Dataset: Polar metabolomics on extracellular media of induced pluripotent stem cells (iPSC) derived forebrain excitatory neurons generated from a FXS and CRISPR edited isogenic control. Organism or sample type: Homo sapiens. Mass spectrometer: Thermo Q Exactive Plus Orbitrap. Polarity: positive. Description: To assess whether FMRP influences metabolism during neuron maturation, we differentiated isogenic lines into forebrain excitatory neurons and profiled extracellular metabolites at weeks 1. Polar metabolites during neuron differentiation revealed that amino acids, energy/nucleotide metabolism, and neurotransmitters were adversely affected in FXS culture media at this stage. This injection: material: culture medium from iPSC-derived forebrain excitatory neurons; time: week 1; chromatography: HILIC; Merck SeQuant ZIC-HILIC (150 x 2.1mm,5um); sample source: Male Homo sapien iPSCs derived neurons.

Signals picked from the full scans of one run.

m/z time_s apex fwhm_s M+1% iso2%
118.074 849 2.5e4 17 - -
261.946 849 2.4e4 7 - -
195.138 849 2.2e4 22 - -
134.081 849 2.1e4 10 - -
198.079 849 2.0e4 12 - -
178.086 849 2.0e4 12 - -
194.154 849 1.9e4 16 - -
758.221 849 1.8e4 17 - -
71.069 850 3.0e4 77 - -
160.133 850 2.7e4 44 - -
203.184 850 2.0e4 12 - -
106.053 850 1.9e4 26 - -
198.007 852 2.4e4 6 - -
242.914 852 2.3e4 23 - -
184.170 852 2.0e4 10 - -
172.156 852 1.7e4 12 - -
146.983 852 1.6e4 10 - -
123.092 853 2.8e4 144 - -
238.180 853 2.1e4 41 - -
185.129 853 2.0e4 12 - -
170.129 853 1.6e4 7 - -
120.081 855 2.8e5 17 - -
223.955 855 4.1e4 60 - -
115.054 855 2.4e4 10 - -
203.107 855 2.2e4 29 - -
234.149 855 1.9e4 17 - -
112.087 856 4.6e5 70 - -
118.099 856 2.7e4 15 - -
135.077 856 2.7e4 77 - -
304.937 856 2.6e4 30 - -
129.070 856 1.6e4 10 - -
94.046 858 2.4e4 16 - -
200.165 858 1.9e4 30 - -
228.123 858 1.8e4 9 - -
316.188 859 2.4e4 15 - -
105.074 859 2.2e4 12 - -
146.137 859 2.0e4 31 - -
184.133 859 1.9e4 10 - -
154.948 861 2.6e4 52 - -
118.074 861 2.1e4 26 - -
219.983 861 1.9e4 13 - -
173.992 861 1.6e4 10 - -
110.072 862 2.5e5 10 - -
137.107 862 2.3e4 9 - -
119.040 862 2.0e4 12 - -
185.128 862 2.0e4 12 - -
163.033 862 2.0e4 12 - -
119.093 862 1.7e4 17 - -
142.098 862 1.7e4 10 - -
111.056 863 2.3e5 58 - -
198.906 863 2.6e4 36 - -
77.071 863 2.4e4 45 - -
153.091 863 2.1e4 26 - -
124.041 865 1.3e5 32 - -
206.190 865 1.9e4 13 - -
120.081 866 2.6e5 39 - -
74.099 866 1.1e5 48 - -
238.898 866 2.6e4 13 - -
203.184 866 2.5e4 10 - -
134.081 866 2.2e4 13 - -
162.091 866 1.8e4 7 - -
116.127 866 1.7e4 28 - -
212.087 868 4.2e4 42 - -
117.960 868 2.0e4 9 - -
206.025 871 3.2e4 20 - -
229.235 871 2.4e4 42 - -
118.100 871 2.3e4 13 - -
190.134 871 2.0e4 9 - -
164.115 871 1.9e4 19 - -
285.181 872 2.4e4 13 - -
162.076 872 2.3e4 32 - -
177.127 872 2.3e4 16 - -
251.070 872 2.1e4 17 - -
181.097 872 2.1e4 12 - -
113.110 872 1.8e4 9 - -
124.004 872 1.7e4 10 - -
84.012 872 1.5e4 9 - -
297.960 874 3.1e4 96 - -
239.932 874 2.8e4 110 - -
123.081 874 2.5e4 28 - -
174.113 874 2.3e4 16 - -
220.170 874 1.8e4 39 - -
106.052 874 1.6e4 16 - -
274.057 877 3.0e4 41 - -
197.129 877 2.6e4 10 - -
103.055 877 2.5e4 26 - -
260.925 877 2.4e4 13 - -
105.074 878 2.2e4 10 - -
74.117 879 2.4e4 77 - -
213.123 879 2.3e4 26 - -
111.075 879 1.7e4 9 - -
88.079 881 3.0e4 15 - -
212.165 881 2.2e4 32 - -
155.107 881 2.1e4 25 - -
183.113 881 1.9e4 15 - -
141.983 881 1.6e4 16 - -
172.146 882 3.1e4 30 - -
159.100 882 2.7e4 150 - -
137.082 882 2.7e4 71 - -
242.914 882 2.2e4 20 - -
